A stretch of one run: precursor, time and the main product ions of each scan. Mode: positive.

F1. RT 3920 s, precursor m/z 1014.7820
* 385.269; 28
* 532.557; 34
* 550.596; 33
* 607.516; 113
* 630.550; 999
* 635.563; 117
* 996.777; 334

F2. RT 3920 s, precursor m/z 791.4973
* 252.871; 26
* 264.256; 347
* 282.200; 32
* 422.482; 39
* 444.657; 33
* 507.397; 32
* 573.692; 31
* 612.659; 999
* 613.473; 63
* 614.782; 86
* 630.641; 431
* 637.737; 28
* 651.640; 98
* 702.713; 27
* 762.722; 59
* 774.601; 64

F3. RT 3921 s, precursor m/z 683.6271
* 311.258; 67
* 340.968; 142
* 355.143; 145
* 381.741; 36
* 384.371; 63
* 385.375; 40
* 410.399; 53
* 424.653; 48
* 429.083; 999
* 452.498; 37
* 480.565; 78
* 494.520; 44
* 550.648; 67
* 578.647; 94
* 607.010; 36
* 620.650; 70
* 624.314; 33
* 638.468; 48
* 648.815; 46
* 665.666; 441
* 666.624; 460
* 667.496; 32

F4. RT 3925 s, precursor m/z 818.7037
* 124.999; 20
* 184.073; 999

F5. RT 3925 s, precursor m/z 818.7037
* 296.106; 278
* 355.271; 531
* 564.573; 444
* 633.829; 999
* 651.629; 285
* 664.662; 338
* 763.490; 326
* 775.657; 872
* 800.875; 427

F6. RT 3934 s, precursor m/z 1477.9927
* 599.522; 159
* 600.845; 249
* 601.620; 580
* 602.711; 128
* 851.668; 185
* 857.693; 234
* 871.529; 163
* 874.607; 548
* 875.616; 999
* 876.735; 784
* 877.621; 961
* 878.422; 400
* 880.918; 141
* 898.719; 218
* 899.625; 128
* 901.458; 469
* 1096.803; 146
* 1354.500; 253
* 1412.521; 137
* 1419.038; 143
* 1459.265; 393
* 1460.042; 461

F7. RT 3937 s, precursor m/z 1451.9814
* 602.868; 377
* 627.543; 559
* 629.619; 407
* 799.789; 393
* 825.896; 419
* 849.533; 957
* 850.686; 597
* 853.588; 750
* 857.474; 386
* 862.632; 531
* 875.423; 869
* 879.758; 999
* 902.582; 441
* 936.800; 386
* 1036.119; 544
* 1195.216; 532
* 1329.151; 703
* 1408.807; 423
* 1415.383; 663
* 1417.230; 558
* 1433.026; 964
* 1434.143; 420

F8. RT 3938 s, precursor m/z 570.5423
* 170.150; 59
* 206.099; 142
* 318.202; 24
* 443.541; 40
* 444.526; 38
* 461.522; 29
* 463.533; 34
* 472.551; 26
* 482.450; 29
* 488.525; 406
* 500.575; 33
* 503.196; 21
* 534.598; 38
* 535.434; 42
* 552.505; 20
* 553.910; 127
* 554.595; 999
* 560.028; 20

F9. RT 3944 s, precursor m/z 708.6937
* 184.073; 24
* 439.204; 27
* 495.264; 553
* 551.327; 999
* 607.389; 676
* 663.452; 145

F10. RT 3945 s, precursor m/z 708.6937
* 507.015; 140
* 514.524; 113
* 563.581; 99
* 582.821; 35
* 585.628; 105
* 604.445; 48
* 636.689; 115
* 653.280; 184
* 664.560; 999
* 681.069; 398
* 682.685; 62
* 690.871; 329
* 691.863; 263

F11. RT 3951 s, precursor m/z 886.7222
* 184.082; 436
* 340.116; 42
* 341.279; 55
* 374.366; 80
* 432.292; 33
* 495.312; 24
* 530.084; 63
* 645.731; 40
* 649.678; 33
* 788.641; 55
* 824.173; 79
* 829.069; 23
* 851.138; 173
* 851.904; 72
* 857.578; 70
* 868.819; 699
* 870.322; 265
* 871.491; 38
* 886.718; 999

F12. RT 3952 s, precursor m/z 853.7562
* 256.880; 50
* 278.924; 55
* 613.260; 72
* 668.652; 115
* 673.662; 187
* 759.808; 63
* 764.626; 50
* 781.289; 101
* 782.779; 78
* 796.051; 193
* 799.763; 223
* 807.873; 488
* 810.759; 82
* 811.561; 72
* 817.621; 69
* 818.417; 148
* 835.767; 999
* 836.645; 290

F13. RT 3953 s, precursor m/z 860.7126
* 125.000; 25
* 184.073; 999
* 185.077; 27
* 207.998; 75
* 675.526; 23
* 784.341; 29

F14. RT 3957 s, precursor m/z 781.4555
* 339.946; 113
* 389.386; 398
* 407.411; 999
* 763.541; 81
* 764.430; 301

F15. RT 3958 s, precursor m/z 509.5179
* 416.446; 21
* 419.487; 29
* 434.360; 84
* 435.457; 207
* 437.474; 32
* 453.508; 37
* 454.521; 379
* 455.464; 999
* 509.521; 560

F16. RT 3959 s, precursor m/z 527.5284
* 250.901; 35
* 274.132; 125
* 302.157; 155
* 365.277; 158
* 453.509; 129
* 455.402; 58
* 467.185; 115
* 509.472; 999
* 510.405; 149

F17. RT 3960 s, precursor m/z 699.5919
* 147.025; 119
* 278.057; 41
* 357.321; 559
* 375.366; 51
* 389.703; 48
* 399.474; 54
* 429.395; 624
* 455.305; 40
* 511.389; 159
* 589.584; 51
* 599.510; 45
* 601.421; 158
* 616.437; 31
* 620.845; 52
* 625.646; 64
* 627.314; 65
* 640.964; 70
* 641.654; 71
* 655.591; 75
* 681.597; 999
* 682.528; 202
* 688.620; 34

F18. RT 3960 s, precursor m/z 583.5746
* 307.258; 611
* 378.282; 113
* 438.297; 267
* 509.596; 474
* 510.463; 209
* 511.610; 469
* 515.281; 847
* 527.045; 375
* 539.567; 208
* 540.581; 888
* 556.608; 416
* 565.486; 999
* 566.569; 199

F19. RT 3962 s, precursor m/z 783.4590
* 184.181; 69
* 185.052; 24
* 211.253; 25
* 237.180; 25
* 340.044; 171
* 340.982; 93
* 342.077; 142
* 391.418; 384
* 407.405; 895
* 408.441; 626
* 409.477; 999
* 479.473; 22
* 600.106; 29
* 603.709; 48
* 643.630; 27
* 723.686; 34
* 724.587; 25
* 740.364; 42
* 765.563; 231
* 766.440; 914
* 774.318; 22

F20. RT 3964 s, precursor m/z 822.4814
* 264.262; 256
* 292.322; 158
* 293.098; 189
* 554.153; 57
* 566.576; 101
* 642.626; 999
* 644.947; 138
* 655.370; 75
* 660.951; 131
* 679.654; 168
* 698.635; 119
* 707.815; 62
* 724.528; 40
* 794.959; 80
* 804.933; 193
* 807.856; 166

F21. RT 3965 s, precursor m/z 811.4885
* 184.109; 769
* 331.184; 72
* 368.316; 81
* 377.713; 120
* 500.419; 69
* 537.673; 90
* 545.752; 62
* 561.420; 81
* 575.367; 72
* 630.830; 290
* 631.770; 999
* 633.744; 335
* 648.786; 119
* 649.748; 267
* 674.769; 75
* 713.529; 228
* 724.027; 118
* 752.523; 450
* 768.473; 212
* 772.980; 156
* 793.870; 261
* 794.664; 108

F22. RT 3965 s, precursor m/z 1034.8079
* 322.989; 54
* 408.152; 32
* 409.041; 34
* 627.535; 999
* 628.519; 60
* 756.833; 21
* 786.445; 39
* 879.210; 27
* 884.094; 75
* 937.548; 71
* 963.201; 49
* 990.974; 31
* 993.225; 88
* 996.816; 36
* 997.884; 40
* 1016.419; 59
* 1017.028; 90
* 1017.990; 196

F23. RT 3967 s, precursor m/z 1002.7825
* 313.113; 338
* 381.014; 238
* 401.249; 275
* 433.277; 196
* 508.409; 79
* 564.495; 290
* 620.527; 471
* 627.766; 837
* 718.591; 138
* 729.238; 157
* 732.552; 234
* 739.560; 561
* 766.647; 196
* 896.649; 192
* 931.575; 525
* 947.845; 999
* 960.902; 487
* 972.819; 266
* 974.833; 317
* 984.573; 402
* 985.958; 207
* 986.768; 911

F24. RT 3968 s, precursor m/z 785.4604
* 171.076; 111
* 391.680; 426
* 408.456; 603
* 451.698; 535
* 713.828; 341
* 725.421; 328
* 726.513; 331
* 768.081; 999

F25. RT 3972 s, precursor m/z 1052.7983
* 341.356; 82
* 345.289; 45
* 465.444; 32
* 544.492; 21
* 743.801; 45
* 748.854; 115
* 750.149; 38
* 767.108; 273
* 796.508; 33
* 845.737; 37
* 868.673; 156
* 869.955; 248
* 972.941; 118
* 989.836; 39
* 991.677; 117
* 992.785; 103
* 993.767; 999
* 1008.137; 54
* 1035.001; 236

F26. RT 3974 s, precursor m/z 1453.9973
* 577.559; 286
* 602.614; 204
* 604.434; 238
* 605.523; 636
* 767.655; 225
* 848.773; 225
* 850.649; 643
* 851.524; 948
* 852.664; 331
* 859.631; 224
* 875.772; 198
* 876.728; 627
* 877.642; 532
* 878.590; 999
* 879.529; 403
* 880.676; 300
* 881.722; 209
* 1065.244; 200
* 1116.025; 277
* 1181.004; 245
* 1331.162; 218
* 1417.250; 207

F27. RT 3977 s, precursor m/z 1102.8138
* 462.400; 161
* 466.360; 191
* 468.441; 320
* 470.491; 155
* 494.366; 244
* 512.489; 171
* 550.474; 584
* 568.619; 436
* 605.717; 177
* 774.753; 232
* 776.490; 174
* 792.699; 874
* 845.320; 171
* 904.187; 161
* 919.831; 170
* 999.061; 155
* 1042.847; 320
* 1043.774; 999
* 1046.883; 464
* 1047.865; 167
* 1084.759; 622
* 1085.888; 408

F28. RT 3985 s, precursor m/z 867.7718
* 184.139; 95
* 481.131; 78
* 661.720; 63
* 675.733; 65
* 682.692; 128
* 685.566; 171
* 687.298; 565
* 687.922; 999
* 705.602; 471
* 770.703; 137
* 774.282; 63
* 780.377; 101
* 781.907; 114
* 804.816; 140
* 808.187; 176
* 809.782; 380
* 822.732; 86
* 824.719; 65
* 826.238; 76
* 849.226; 79
* 849.950; 228
* 850.960; 174

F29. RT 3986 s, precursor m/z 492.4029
* 121.084; 30
* 167.148; 32
* 223.180; 41
* 233.185; 22
* 270.283; 65
* 298.998; 43
* 333.237; 54
* 369.206; 42
* 380.456; 29
* 404.219; 60
* 422.363; 55
* 436.955; 46
* 439.525; 72
* 445.222; 24
* 446.515; 87
* 447.316; 999
* 448.358; 53
* 450.810; 23
* 456.402; 90
* 473.943; 29
* 475.439; 215

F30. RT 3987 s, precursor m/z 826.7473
* 329.309; 226
* 351.293; 309
* 401.294; 244
* 507.653; 999
* 539.204; 119
* 544.382; 123
* 627.835; 111
* 640.649; 132
* 645.737; 142
* 664.672; 175
* 670.637; 140
* 672.720; 327
* 700.739; 133
* 752.908; 171
* 763.488; 187
* 767.657; 165
* 781.712; 106
* 784.963; 258
* 796.941; 271
* 800.051; 108
* 808.782; 518
* 809.840; 772

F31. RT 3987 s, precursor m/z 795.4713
* 197.106; 293
* 264.234; 491
* 283.257; 75
* 445.516; 82
* 475.530; 49
* 611.766; 65
* 614.700; 200
* 615.660; 999
* 617.428; 100
* 618.061; 59
* 632.793; 72
* 633.754; 188
* 649.578; 62
* 652.643; 40
* 671.651; 47
* 685.662; 42
* 699.604; 67
* 763.629; 70
* 764.504; 43
* 775.088; 74
* 777.786; 104
* 780.028; 65

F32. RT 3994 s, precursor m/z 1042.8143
* 307.299; 25
* 310.310; 183
* 385.273; 143
* 542.564; 24
* 560.576; 764
* 578.586; 40
* 640.541; 54
* 658.552; 999

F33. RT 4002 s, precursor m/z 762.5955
* 184.016; 999
* 185.019; 80
* 186.065; 31
* 621.585; 27
* 743.711; 22
* 744.732; 35

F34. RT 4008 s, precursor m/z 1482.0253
* 601.559; 124
* 602.721; 234
* 603.602; 336
* 604.679; 272
* 605.500; 494
* 606.632; 127
* 856.878; 72
* 871.498; 85
* 873.509; 188
* 875.641; 284
* 876.660; 214
* 877.599; 999
* 878.604; 919
* 879.590; 777
* 880.664; 373
* 881.522; 99
* 883.589; 67
* 1121.947; 100
* 1283.603; 71
* 1420.251; 87
* 1463.379; 91
* 1464.104; 75

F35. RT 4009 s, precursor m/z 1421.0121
* 482.244; 310
* 520.916; 149
* 804.387; 98
* 898.564; 282
* 1359.159; 999

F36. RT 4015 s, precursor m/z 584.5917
* 149.124; 127
* 151.146; 99
* 153.148; 89
* 163.212; 100
* 235.110; 99
* 344.114; 147
* 365.435; 64
* 367.309; 100
* 415.168; 270
* 439.377; 70
* 475.725; 83
* 487.695; 103
* 488.306; 74
* 502.504; 106
* 506.611; 177
* 525.497; 125
* 550.757; 295
* 566.757; 329
* 567.503; 999
* 568.434; 293
* 569.416; 122
* 575.170; 165

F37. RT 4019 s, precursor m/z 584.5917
* 171.081; 289
* 185.102; 166
* 199.194; 84
* 350.233; 25
* 367.414; 20
* 423.436; 198
* 437.471; 417
* 451.541; 999
* 521.595; 46
* 539.569; 23
* 566.727; 172
* 567.590; 353

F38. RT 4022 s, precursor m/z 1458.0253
* 503.437; 239
* 625.608; 514
* 692.864; 298
* 770.627; 186
* 806.792; 505
* 807.582; 305
* 849.369; 220
* 852.865; 247
* 853.580; 232
* 854.754; 346
* 855.444; 375
* 873.626; 247
* 876.481; 180
* 880.750; 344
* 881.480; 999
* 937.680; 183
* 1094.895; 189
* 1334.032; 204
* 1406.283; 426
* 1415.262; 230
* 1438.978; 304
* 1440.167; 598

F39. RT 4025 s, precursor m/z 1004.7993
* 267.207; 109
* 397.056; 75
* 415.468; 69
* 523.433; 79
* 560.701; 190
* 564.382; 115
* 608.416; 78
* 636.635; 167
* 665.511; 65
* 669.214; 141
* 725.295; 91
* 736.599; 98
* 747.828; 126
* 778.894; 85
* 787.803; 107
* 820.871; 181
* 946.003; 159
* 947.500; 80
* 958.905; 105
* 976.317; 162
* 986.027; 173
* 986.997; 999

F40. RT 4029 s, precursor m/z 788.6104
* 184.070; 745
* 264.056; 76
* 266.252; 57
* 404.328; 128
* 421.427; 68
* 448.318; 57
* 503.460; 242
* 504.475; 137
* 505.404; 137
* 508.541; 55
* 530.520; 58
* 535.490; 81
* 652.101; 68
* 669.496; 53
* 690.677; 110
* 691.282; 78
* 702.501; 53
* 717.300; 56
* 746.681; 110
* 760.627; 130
* 770.821; 999
* 772.264; 54

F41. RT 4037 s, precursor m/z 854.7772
* 256.255; 274
* 279.036; 385
* 391.268; 190
* 399.416; 218
* 415.261; 183
* 442.168; 185
* 491.777; 272
* 494.690; 228
* 579.278; 298
* 592.298; 230
* 656.542; 449
* 660.942; 183
* 671.714; 623
* 767.449; 577
* 775.562; 365
* 795.968; 831
* 810.313; 266
* 827.419; 210
* 836.565; 999
* 837.486; 299
* 838.935; 392

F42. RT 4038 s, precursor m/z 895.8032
* 244.111; 176
* 417.329; 289
* 465.325; 300
* 475.535; 179
* 499.305; 216
* 521.587; 408
* 586.639; 178
* 590.223; 207
* 609.570; 265
* 621.672; 290
* 642.417; 220
* 643.954; 358
* 697.749; 245
* 711.664; 200
* 715.807; 704
* 733.994; 310
* 805.731; 284
* 836.089; 433
* 849.989; 383
* 876.847; 867
* 877.871; 999
* 879.069; 264

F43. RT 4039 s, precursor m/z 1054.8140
* 429.284; 30
* 470.514; 53
* 526.510; 122
* 750.629; 53
* 768.645; 410
* 769.638; 29
* 782.649; 35
* 871.873; 193
* 919.768; 42
* 966.175; 42
* 967.261; 33
* 993.286; 72
* 994.794; 247
* 995.947; 999
* 998.999; 28
* 1008.038; 64
* 1011.238; 75
* 1020.708; 48
* 1023.180; 61
* 1036.410; 70
* 1037.105; 229
* 1038.124; 311

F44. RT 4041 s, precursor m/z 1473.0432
* 575.535; 342
* 576.760; 275
* 601.611; 256
* 847.511; 237
* 849.590; 664
* 850.581; 999
* 851.530; 315
* 856.615; 255
* 871.556; 796
* 872.517; 567
* 873.585; 387
* 874.596; 535
* 875.548; 534
* 878.585; 240
* 879.481; 250
* 896.018; 585
* 897.566; 818
* 898.521; 877
* 899.531; 266
* 923.619; 366
* 1190.991; 249
* 1455.373; 265

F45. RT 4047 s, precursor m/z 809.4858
* 366.104; 103
* 384.443; 78
* 385.366; 89
* 435.516; 257
* 469.026; 89
* 547.751; 188
* 548.480; 93
* 617.585; 150
* 627.527; 130
* 629.634; 999
* 631.539; 291
* 632.430; 79
* 647.801; 947
* 652.821; 121
* 653.798; 325
* 656.311; 138
* 657.885; 116
* 701.810; 67
* 750.640; 218
* 752.745; 161
* 791.816; 637
* 792.998; 121

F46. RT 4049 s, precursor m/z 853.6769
* 274.946; 119
* 453.447; 114
* 489.535; 259
* 503.372; 149
* 579.668; 550
* 601.819; 209
* 615.787; 122
* 629.623; 131
* 691.883; 274
* 699.703; 175
* 711.665; 127
* 751.940; 244
* 773.391; 108
* 797.758; 202
* 803.717; 121
* 811.911; 160
* 817.970; 305
* 825.755; 464
* 826.922; 302
* 834.808; 453
* 836.003; 999
* 836.964; 229

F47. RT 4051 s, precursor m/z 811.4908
* 184.035; 57
* 305.316; 27
* 340.055; 175
* 340.994; 60
* 342.027; 127
* 417.437; 532
* 418.436; 239
* 419.440; 417
* 435.428; 999
* 436.455; 592
* 437.430; 997
* 631.755; 30
* 713.562; 49
* 751.489; 23
* 752.634; 58
* 793.737; 251
* 794.587; 611

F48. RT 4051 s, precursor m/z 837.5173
* 184.048; 46
* 526.384; 22
* 651.564; 84
* 652.578; 999
* 653.478; 35
* 670.776; 28
* 737.677; 24
* 739.642; 59
* 750.537; 28
* 819.720; 37
* 833.448; 29

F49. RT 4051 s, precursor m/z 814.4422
* 112.895; 54
* 125.027; 49
* 164.008; 173
* 172.816; 66
* 184.073; 515
* 214.939; 56
* 236.116; 57
* 285.300; 55
* 314.895; 63
* 358.771; 63
* 403.473; 58
* 537.997; 56
* 588.825; 61
* 651.530; 76
* 673.514; 283
* 680.993; 63
* 814.441; 999

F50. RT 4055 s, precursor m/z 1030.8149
* 470.466; 68
* 478.458; 91
* 504.465; 215
* 651.017; 108
* 748.681; 116
* 749.730; 72
* 766.642; 448
* 792.700; 318
* 847.898; 331
* 863.649; 96
* 915.217; 78
* 916.790; 83
* 952.078; 99
* 969.406; 180
* 970.719; 999
* 971.805; 91
* 985.210; 103
* 986.743; 91
* 994.100; 72
* 1011.940; 628
* 1012.933; 335
* 1014.118; 81

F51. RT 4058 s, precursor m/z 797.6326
* 95.085; 31
* 96.089; 19
* 109.101; 56
* 121.101; 22
* 123.117; 32
* 135.117; 20
* 149.132; 32
* 161.132; 17
* 163.148; 24
* 177.163; 20
* 197.080; 847
* 198.084; 388
* 199.085; 99
* 765.606; 24
* 766.615; 36
* 797.633; 999

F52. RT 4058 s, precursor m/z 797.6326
* 197.072; 999
* 198.185; 535
* 199.043; 347
* 204.996; 173
* 327.326; 184
* 331.164; 171
* 340.336; 197
* 357.288; 250
* 367.446; 207
* 407.366; 205
* 436.480; 210
* 513.229; 160
* 536.562; 166
* 586.786; 210
* 605.721; 158
* 617.662; 248
* 619.598; 167
* 713.818; 205
* 741.602; 392
* 764.545; 158
* 765.667; 833
* 766.909; 171

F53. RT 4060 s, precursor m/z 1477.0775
* 577.634; 318
* 578.534; 193
* 599.625; 148
* 601.572; 322
* 602.580; 250
* 603.600; 207
* 604.695; 269
* 849.528; 180
* 850.594; 275
* 851.575; 629
* 852.622; 419
* 873.619; 567
* 874.557; 583
* 875.586; 815
* 876.528; 672
* 877.541; 520
* 878.580; 371
* 882.545; 165
* 899.619; 999
* 900.599; 906
* 901.647; 379
* 902.579; 211

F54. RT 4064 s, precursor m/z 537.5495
* 155.035; 53
* 169.869; 40
* 175.015; 97
* 239.106; 140
* 256.257; 38
* 280.177; 39
* 281.325; 124
* 285.329; 79
* 309.237; 42
* 365.444; 44
* 407.407; 89
* 445.401; 55
* 447.515; 112
* 459.224; 39
* 464.552; 40
* 465.437; 61
* 479.531; 39
* 481.440; 419
* 482.883; 340
* 483.732; 999
* 519.573; 267
* 520.430; 51

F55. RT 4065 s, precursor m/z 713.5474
* 196.985; 999
* 237.143; 96
* 425.392; 61
* 439.396; 98
* 448.544; 58
* 461.507; 80
* 503.382; 165
* 507.554; 77
* 509.606; 77
* 517.531; 81
* 524.594; 58
* 529.563; 127
* 617.586; 90
* 629.590; 88
* 630.685; 161
* 655.742; 87
* 657.604; 70
* 677.645; 58
* 681.522; 115
* 694.734; 97
* 695.688; 476
* 696.601; 265

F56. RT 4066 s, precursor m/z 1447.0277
* 640.679; 200
* 652.704; 204
* 849.497; 332
* 850.713; 173
* 852.818; 210
* 853.510; 198
* 870.627; 215
* 871.557; 818
* 872.617; 280
* 877.569; 349
* 880.695; 181
* 898.745; 662
* 920.880; 195
* 924.877; 497
* 965.917; 317
* 976.891; 264
* 1062.902; 228
* 1270.586; 257
* 1324.027; 472
* 1362.019; 157
* 1428.357; 999
* 1429.329; 432

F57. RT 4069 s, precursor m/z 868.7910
* 207.164; 114
* 337.657; 225
* 507.410; 41
* 584.415; 311
* 617.564; 193
* 683.535; 249
* 698.517; 104
* 727.677; 192
* 742.930; 174
* 770.653; 200
* 783.945; 122
* 797.883; 72
* 811.846; 65
* 813.807; 64
* 845.375; 60
* 850.858; 999
* 852.664; 261

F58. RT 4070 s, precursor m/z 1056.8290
* 369.328; 129
* 433.488; 134
* 504.335; 364
* 569.743; 114
* 606.673; 165
* 740.867; 122
* 752.706; 127
* 769.752; 149
* 774.732; 391
* 792.705; 488
* 794.695; 200
* 804.903; 145
* 873.847; 367
* 942.064; 121
* 987.034; 122
* 993.928; 295
* 996.273; 248
* 997.013; 604
* 997.817; 999
* 1038.329; 530
* 1039.031; 997
* 1039.959; 190

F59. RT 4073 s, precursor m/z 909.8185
* 248.026; 261
* 294.134; 209
* 311.256; 212
* 507.530; 283
* 508.579; 326
* 642.011; 452
* 649.617; 449
* 656.319; 283
* 657.400; 999
* 673.884; 326
* 745.689; 232
* 753.717; 222
* 783.647; 213
* 787.843; 341
* 796.543; 317
* 823.510; 522
* 838.041; 355
* 849.867; 227
* 850.737; 237
* 882.450; 239
* 891.896; 857
* 894.068; 253

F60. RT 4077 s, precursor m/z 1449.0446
* 549.486; 211
* 576.523; 216
* 600.631; 170
* 823.651; 184
* 824.473; 297
* 845.534; 336
* 850.638; 254
* 851.541; 377
* 852.573; 376
* 853.450; 211
* 855.564; 229
* 856.508; 233
* 871.575; 621
* 872.681; 338
* 873.548; 705
* 874.450; 999
* 875.641; 267
* 881.422; 164
* 898.568; 178
* 899.477; 427
* 900.524; 430
* 1431.386; 192

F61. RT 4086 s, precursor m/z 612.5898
* 206.124; 11
* 241.100; 19
* 264.061; 108
* 272.259; 18
* 359.366; 63
* 434.502; 45
* 512.280; 55
* 553.305; 22
* 571.610; 58
* 580.194; 46
* 595.015; 27
* 596.216; 31
* 612.587; 999

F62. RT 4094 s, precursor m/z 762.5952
* 183.984; 999
* 185.028; 79
* 186.007; 25
* 577.610; 66
* 621.580; 30
* 719.578; 22
* 744.769; 31

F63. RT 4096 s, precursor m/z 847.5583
* 309.125; 189
* 311.270; 139
* 339.313; 398
* 367.391; 178
* 381.837; 150
* 395.426; 999
* 409.504; 302
* 479.360; 160
* 481.528; 273
* 535.567; 328
* 572.627; 174
* 582.157; 140
* 594.341; 164
* 595.437; 432
* 664.554; 134
* 775.926; 132
* 786.923; 177
* 793.898; 269
* 817.544; 210
* 828.833; 271
* 829.835; 423
* 831.015; 132

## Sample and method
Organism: Mus musculus
Instrument: LTQ Orbitrap Velos
Preparation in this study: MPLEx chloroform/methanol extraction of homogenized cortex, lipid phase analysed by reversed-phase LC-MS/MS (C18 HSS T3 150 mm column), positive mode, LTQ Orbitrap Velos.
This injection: time: 4 days; material: brain cortex; method: LC-MS/MS lipidomics, positive mode, C18 150 mm; treatment: West Nile virus E218A mutant; extract: MPLEx chloroform/methanol, lipid phase; strain: C57BL/6J
Title: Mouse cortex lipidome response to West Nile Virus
